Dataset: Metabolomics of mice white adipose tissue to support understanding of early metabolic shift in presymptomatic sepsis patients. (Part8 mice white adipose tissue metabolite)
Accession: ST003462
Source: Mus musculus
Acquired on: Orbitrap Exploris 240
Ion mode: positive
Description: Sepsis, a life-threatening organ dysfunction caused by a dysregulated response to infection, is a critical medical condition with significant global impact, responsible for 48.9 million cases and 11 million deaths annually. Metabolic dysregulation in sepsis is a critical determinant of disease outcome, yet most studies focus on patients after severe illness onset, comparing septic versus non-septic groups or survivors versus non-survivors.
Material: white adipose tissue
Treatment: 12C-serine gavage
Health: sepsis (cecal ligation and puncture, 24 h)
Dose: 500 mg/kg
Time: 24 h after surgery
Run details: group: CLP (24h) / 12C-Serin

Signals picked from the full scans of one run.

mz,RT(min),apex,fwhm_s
203.107,12.57,6.4e4,7
181.987,12.57,6.2e4,5
218.212,12.57,6.1e4,5
98.079,12.58,8.7e4,35
521.829,12.58,7.2e4,42
207.159,12.58,6.8e4,29
193.159,12.58,6.6e4,20
73.969,12.58,6.0e4,20
614.484,12.58,5.7e4,6
546.488,12.59,7.4e4,30
144.102,12.59,6.4e4,6
196.126,12.59,6.1e4,19
229.143,12.59,5.7e4,15
168.102,12.60,7.1e4,13
142.123,12.60,6.3e4,8
233.175,12.60,5.9e4,5
466.374,12.61,1.1e5,10
88.022,12.61,7.3e4,22
177.956,12.61,6.8e4,70
67.054,12.61,6.4e4,19
653.406,12.61,5.7e4,14
716.553,12.62,1.7e5,8
200.165,12.62,9.9e4,14
104.071,12.62,7.3e4,5
609.881,12.62,6.2e4,9
174.962,12.63,7.7e4,18
595.372,12.63,7.5e4,24
244.227,12.65,6.2e4,6
532.710,12.65,6.1e4,11
481.817,12.66,8.9e4,138
143.070,12.66,7.8e4,35
579.361,12.66,7.5e4,9
700.260,12.66,6.8e4,16
608.386,12.67,6.4e4,14
672.526,12.68,2.2e5,11
114.055,12.68,7.0e4,4
257.267,12.68,5.8e4,11
268.227,12.68,5.8e4,16
361.222,12.68,5.7e4,7
229.143,12.68,5.7e4,3
422.804,12.69,6.6e4,9
326.147,12.70,6.5e4,15
507.793,12.71,9.0e4,73
470.812,12.72,7.5e4,26
804.489,12.72,7.1e4,16
207.174,12.72,6.8e4,22
760.462,12.72,6.5e4,13
237.221,12.72,6.5e4,29
454.767,12.72,5.7e4,6
628.499,12.73,3.1e5,11
434.852,12.73,7.6e4,32
573.358,12.73,6.9e4,3
230.183,12.73,6.8e4,24
632.277,12.73,6.2e4,31
144.102,12.73,6.2e4,7
184.144,12.74,6.6e4,5
401.262,12.74,6.0e4,3
197.117,12.75,8.0e4,21
315.253,12.75,7.9e4,45
331.889,12.75,7.2e4,28
135.102,12.75,6.3e4,22
200.164,12.75,6.2e4,4
489.314,12.75,6.1e4,5
584.473,12.77,3.7e5,13
543.842,12.77,7.6e4,17
158.962,12.78,7.1e4,19
617.385,12.78,6.7e4,7
549.507,12.78,6.6e4,24
532.710,12.78,6.3e4,9
619.528,12.79,7.8e4,32
447.283,12.79,6.9e4,9
285.221,12.80,1.1e5,7
172.170,12.80,8.0e4,39
88.087,12.80,6.2e4,9
579.361,12.81,7.6e4,17
136.990,12.81,7.4e4,20
287.269,12.81,7.0e4,10
556.442,12.81,6.6e4,21
540.447,12.82,4.6e5,13
193.159,12.82,6.1e4,9
760.581,12.82,6.1e4,7
141.001,12.83,6.6e4,13
481.890,12.83,6.5e4,32
631.894,12.83,6.4e4,8
175.036,12.84,6.0e4,8
315.134,12.85,7.1e4,14
158.118,12.85,6.9e4,9
691.350,12.85,6.5e4,14
89.964,12.85,6.5e4,23
614.484,12.85,6.3e4,7
221.154,12.85,6.0e4,5
291.195,12.86,8.8e4,17
111.080,12.86,8.2e4,60
496.421,12.88,4.0e5,13
654.259,12.88,1.5e5,221
494.173,12.88,9.3e4,5
565.855,12.88,7.5e4,28
551.345,12.88,6.6e4,5
700.261,12.88,6.3e4,3
278.246,12.88,6.1e4,7
440.267,12.88,5.8e4,14
445.120,12.89,1.2e5,7
684.203,12.89,7.3e4,27
233.175,12.89,7.0e4,14
330.009,12.90,6.8e4,8
326.147,12.90,6.7e4,11
337.932,12.90,6.7e4,7
365.303,12.90,6.3e4,8
514.789,12.90,6.1e4,16
521.773,12.91,8.9e4,104
609.881,12.91,7.4e4,6
206.988,12.91,7.3e4,36
133.959,12.91,7.2e4,6
199.126,12.92,8.4e4,126
716.552,12.92,8.0e4,5
701.409,12.92,7.6e4,8
601.375,12.92,7.2e4,5
343.296,12.92,7.0e4,20
265.252,12.92,6.4e4,5
148.097,12.92,6.2e4,9
207.159,12.92,6.2e4,10
304.261,12.93,3.0e5,6
557.348,12.93,8.4e4,32
452.394,12.94,3.2e5,12
246.862,12.94,9.5e4,104
415.211,12.94,7.4e4,32
267.268,12.94,6.4e4,5
672.525,12.95,1.3e5,9
119.086,12.96,5.7e4,5
313.310,12.97,1.1e5,70
453.398,12.97,1.0e5,10
491.309,12.97,1.0e5,112
431.777,12.97,8.0e4,27
446.802,12.97,7.3e4,35
631.393,12.97,7.2e4,5
573.359,12.97,6.6e4,3
408.368,12.99,1.4e5,14
184.133,12.99,9.6e4,14
518.812,12.99,8.5e4,30
244.227,12.99,7.4e4,14
440.268,12.99,7.0e4,5
469.295,12.99,7.0e4,7
193.122,13.00,9.5e4,80
472.780,13.00,9.3e4,170
409.252,13.01,9.0e4,6
684.204,13.01,8.2e4,26
225.185,13.01,8.2e4,44
133.959,13.01,8.0e4,9
70.073,13.01,7.8e4,5
103.050,13.01,7.5e4,68
279.093,13.01,7.2e4,7
700.428,13.01,7.1e4,12
388.323,13.02,5.1e5,7
379.262,13.02,3.9e5,7
357.280,13.02,3.7e5,7
373.311,13.02,3.2e5,7
257.247,13.02,2.9e5,7
393.278,13.02,2.2e5,8
271.263,13.02,1.9e5,5
75.950,13.02,1.6e5,3
690.532,13.02,1.6e5,4
397.273,13.02,1.5e5,8
395.237,13.02,1.4e5,5
221.226,13.02,1.2e5,5
535.335,13.02,9.7e4,60
137.132,13.02,9.4e4,8
127.112,13.02,8.8e4,76
557.849,13.02,8.8e4,7
67.054,13.02,8.6e4,13
88.317,13.02,8.2e4,4
512.416,13.02,8.2e4,68
82.822,13.02,7.7e4,3
175.036,13.02,7.5e4,5
76.061,13.02,6.9e4,3
664.662,13.02,6.5e4,6
133.962,13.02,6.4e4,8
691.530,13.03,5.2e5,4
686.576,13.03,4.1e5,5
203.086,13.03,2.6e5,9
431.209,13.03,2.5e5,6
628.500,13.03,2.0e5,5
387.327,13.03,1.7e5,6
709.540,13.03,1.7e5,5
453.191,13.03,1.6e5,5
85.101,13.03,1.4e5,9
531.134,13.03,1.3e5,3
371.296,13.03,1.3e5,7
394.281,13.03,1.0e5,11
297.242,13.03,9.5e4,20
323.916,13.03,8.9e4,141
135.117,13.03,8.4e4,47
489.314,13.03,7.8e4,9
163.075,13.03,7.5e4,37
434.852,13.03,7.4e4,51
132.962,13.03,7.3e4,5
190.988,13.03,7.2e4,51
114.055,13.03,7.0e4,16
454.767,13.03,6.4e4,12
115.039,13.04,2.0e5,95
270.279,13.04,1.5e5,9
378.266,13.04,1.0e5,8
153.127,13.04,9.4e4,34
152.969,13.04,8.9e4,12
192.008,13.04,8.1e4,23
267.232,13.04,8.1e4,6
168.102,13.04,7.4e4,16
760.463,13.04,6.7e4,5
185.154,13.04,6.2e4,10
111.080,13.05,1.0e5,28
358.284,13.05,9.6e4,5
253.180,13.05,7.6e4,183
197.117,13.05,7.4e4,8
230.183,13.05,7.2e4,43
584.473,13.06,2.3e5,7
565.855,13.06,9.7e4,43
150.112,13.06,8.5e4,12
315.134,13.06,8.4e4,34
174.962,13.06,8.3e4,104
243.195,13.06,8.1e4,91
158.118,13.06,7.9e4,6
448.350,13.06,7.8e4,38
246.178,13.06,7.3e4,3
614.484,13.06,6.3e4,17
439.203,13.07,8.5e4,7
549.507,13.07,7.4e4,10
716.437,13.07,6.8e4,5
237.221,13.07,6.5e4,6
760.580,13.08,9.3e4,8
127.075,13.08,7.6e4,100
142.086,13.08,6.7e4,7
195.101,13.08,6.4e4,7
143.107,13.09,7.1e4,43
207.159,13.09,6.4e4,9
220.935,13.11,6.2e4,4
716.552,13.12,1.1e5,11
719.703,13.12,9.3e4,14
624.236,13.12,8.2e4,126
135.969,13.12,6.3e4,5
269.174,13.12,5.9e4,9
422.311,13.12,5.7e4,8
148.097,13.12,5.7e4,6
541.450,13.13,9.1e4,5
193.970,13.13,8.7e4,105
181.987,13.13,6.2e4,6
315.253,13.13,5.8e4,3
429.369,13.14,7.7e4,3
206.988,13.14,6.5e4,6
268.227,13.14,6.0e4,10
328.011,13.14,5.7e4,6
556.442,13.14,5.7e4,7
279.232,13.15,9.0e4,38
139.075,13.15,7.8e4,49
380.337,13.15,6.4e4,49
287.269,13.16,7.9e4,5
177.112,13.16,6.3e4,4
229.143,13.17,5.8e4,14
300.290,13.18,7.7e4,36
246.862,13.18,7.3e4,22
187.096,13.18,7.1e4,12
70.073,13.18,6.6e4,39
522.597,13.18,6.5e4,12
445.288,13.18,6.3e4,4
87.077,13.19,1.9e5,11
672.526,13.19,1.6e5,9
394.353,13.19,6.9e4,5
471.795,13.19,6.9e4,9
154.123,13.19,6.7e4,30
365.303,13.19,6.5e4,8
496.421,13.20,2.5e5,9
193.159,13.20,5.9e4,7
291.195,13.22,6.8e4,15
555.353,13.22,6.2e4,7
628.499,13.23,2.0e5,11
135.102,13.23,6.0e4,10
369.384,13.24,9.4e4,33
380.301,13.24,8.1e4,18
507.794,13.24,7.6e4,40
573.358,13.24,6.8e4,13
336.326,13.24,6.7e4,5
330.009,13.24,5.8e4,11
452.395,13.25,1.9e5,8
408.368,13.25,1.1e5,7
694.496,13.25,1.0e5,9
477.301,13.25,8.6e4,41
215.164,13.25,6.5e4,11
318.264,13.26,7.5e4,11
207.159,13.26,7.0e4,17
98.079,13.26,6.6e4,16
347.125,13.26,5.7e4,17
521.829,13.27,1.0e5,36
549.507,13.27,7.6e4,33
207.174,13.27,5.7e4,9
246.178,13.28,7.3e4,32
601.374,13.28,6.9e4,8
282.204,13.28,6.4e4,12
73.969,13.28,6.1e4,25
584.473,13.29,2.5e5,10
656.494,13.29,7.7e4,11
467.301,13.29,7.2e4,8
215.126,13.29,6.7e4,17
591.496,13.30,7.3e4,12
532.711,13.30,6.1e4,4
202.144,13.30,5.7e4,10
327.078,13.31,7.7e4,79
350.326,13.31,7.3e4,38
233.175,13.31,6.7e4,20
326.147,13.32,7.7e4,32
287.269,13.32,7.2e4,18
196.126,13.32,6.1e4,6
268.227,13.32,6.0e4,7
540.447,13.34,2.8e5,10
543.842,13.34,8.5e4,30
152.969,13.34,7.0e4,40
511.328,13.34,6.4e4,7
119.086,13.34,6.3e4,17
141.001,13.34,6.2e4,9
369.240,13.34,5.7e4,8
150.112,13.35,6.2e4,9
330.009,13.35,6.2e4,6
804.489,13.35,5.9e4,29
489.314,13.36,7.8e4,9
496.421,13.37,2.5e5,11
288.290,13.37,7.2e4,29
185.154,13.37,6.5e4,20
246.243,13.37,5.9e4,6
157.084,13.37,5.8e4,5
394.352,13.37,5.8e4,9
297.242,13.41,6.3e4,9
608.385,13.41,6.3e4,8
612.468,13.42,9.4e4,7
213.185,13.42,7.4e4,119
331.889,13.42,6.3e4,34
452.395,13.44,2.3e5,11
653.407,13.44,6.3e4,25
700.261,13.44,5.9e4,9
469.296,13.45,8.6e4,8
470.812,13.45,8.1e4,43
278.246,13.45,6.6e4,9
760.463,13.45,6.5e4,20
148.097,13.46,6.8e4,22
153.127,13.47,7.3e4,13
328.011,13.47,6.0e4,7
192.008,13.48,6.4e4,37
141.001,13.48,5.8e4,5
93.070,13.48,5.7e4,6
619.527,13.49,7.1e4,34
408.368,13.51,1.1e5,13
568.442,13.51,1.0e5,14
125.032,13.51,7.7e4,73
631.393,13.51,6.3e4,4
85.101,13.52,6.8e4,20
195.101,13.52,6.5e4,5
609.881,13.52,6.5e4,11
319.284,13.52,6.0e4,6
591.496,13.52,5.9e4,5
446.802,13.53,7.7e4,65
285.206,13.53,7.2e4,10
150.112,13.53,6.7e4,9
427.391,13.54,1.7e5,7
303.289,13.54,1.5e5,11
113.096,13.54,7.5e4,64
135.102,13.54,7.4e4,26
612.469,13.54,7.3e4,3
119.086,13.54,6.5e4,8
431.777,13.57,6.7e4,9
313.177,13.57,6.0e4,4
187.096,13.58,7.1e4,28
511.327,13.58,7.1e4,7
508.457,13.58,6.9e4,12
230.890,13.59,6.8e4,44
141.001,13.59,6.1e4,4
352.160,13.59,5.7e4,5
704.212,13.60,9.0e4,10
587.868,13.60,7.5e4,9
253.142,13.60,6.9e4,61
270.279,13.60,6.4e4,14
87.077,13.61,2.4e5,18
703.214,13.61,1.2e5,10
524.415,13.61,1.1e5,11
700.260,13.61,5.9e4,12
702.213,13.62,1.4e5,13
557.348,13.62,9.0e4,78
181.987,13.62,7.6e4,7
533.341,13.62,6.3e4,7
489.314,13.63,6.3e4,7
246.243,13.63,5.7e4,8
367.376,13.64,8.0e4,16
469.295,13.64,7.5e4,12
467.301,13.64,7.5e4,5
133.959,13.64,6.4e4,5
288.290,13.64,5.7e4,16
241.180,13.65,6.6e4,6
716.552,13.67,8.1e4,6
158.962,13.67,6.4e4,10
422.311,13.67,6.3e4,5
195.101,13.67,5.7e4,8
297.242,13.68,7.1e4,22
172.170,13.68,6.3e4,53
154.123,13.68,6.2e4,7
601.375,13.69,8.0e4,10
